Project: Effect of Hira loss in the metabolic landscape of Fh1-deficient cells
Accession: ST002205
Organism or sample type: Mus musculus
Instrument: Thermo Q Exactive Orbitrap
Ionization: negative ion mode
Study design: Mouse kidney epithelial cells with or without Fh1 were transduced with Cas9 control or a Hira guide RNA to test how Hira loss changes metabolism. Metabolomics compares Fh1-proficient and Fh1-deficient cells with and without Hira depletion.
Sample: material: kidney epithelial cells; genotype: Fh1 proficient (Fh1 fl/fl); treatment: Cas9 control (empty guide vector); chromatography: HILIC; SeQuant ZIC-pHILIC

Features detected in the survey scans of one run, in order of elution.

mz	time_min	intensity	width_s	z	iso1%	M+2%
80.965	12.42	3.1e5	43	-	-	-
236.984	12.42	2.9e5	56	-	-	-
268.998	12.42	1.6e5	10	-	-	-
234.969	12.42	1.3e5	59	-	-	-
259.013	12.42	1.1e5	10	-	-	-
252.925	12.42	1.1e5	23	-	-	-
136.992	12.44	6.6e5	62	-	-	-
96.965	12.44	2.3e5	6	-	-	-
125.900	12.44	1.8e5	8	-	-	-
141.003	12.44	1.2e5	56	-	-	-
172.993	12.44	1.1e5	56	-	-	-
184.002	12.46	8.8e5	12	1	3	-
281.979	12.46	1.6e5	10	-	-	-
99.009	12.46	9.6e4	180	-	-	-
370.991	12.46	8.8e4	6	-	-	-
273.014	12.48	2.6e5	9	-	-	-
194.901	12.48	2.5e5	58	-	-	-
132.030	12.50	1.1e6	9	1	6	-
129.033	12.50	3.9e5	10	-	-	-
362.052	12.50	1.8e5	15	-	-	-
273.004	12.50	1.5e5	8	-	-	-
194.956	12.50	1.2e5	26	-	-	-
197.895	12.52	5.5e5	58	1	16	-
534.806	12.52	1.3e5	12	-	-	-
96.977	12.52	9.8e4	22	-	-	-
178.885	12.53	4.7e5	59	-	-	-
536.070	12.55	2.0e5	8	-	-	-
125.900	12.55	1.9e5	12	-	-	-
523.059	12.55	1.1e5	10	-	-	-
270.738	12.55	8.6e4	13	-	-	-
319.044	12.57	2.8e5	10	-	-	-
225.008	12.57	1.2e5	16	-	-	-
403.999	12.59	2.9e5	22	1	25	-
500.974	12.59	2.8e5	24	-	-	-
198.894	12.59	1.3e5	59	-	-	-
137.025	12.59	1.3e5	23	-	-	-
426.023	12.63	9.3e5	23	-	-	-
356.990	12.63	6.4e5	10	1	7	-
454.977	12.63	2.9e5	9	-	-	-
158.926	12.63	2.0e5	8	-	-	-
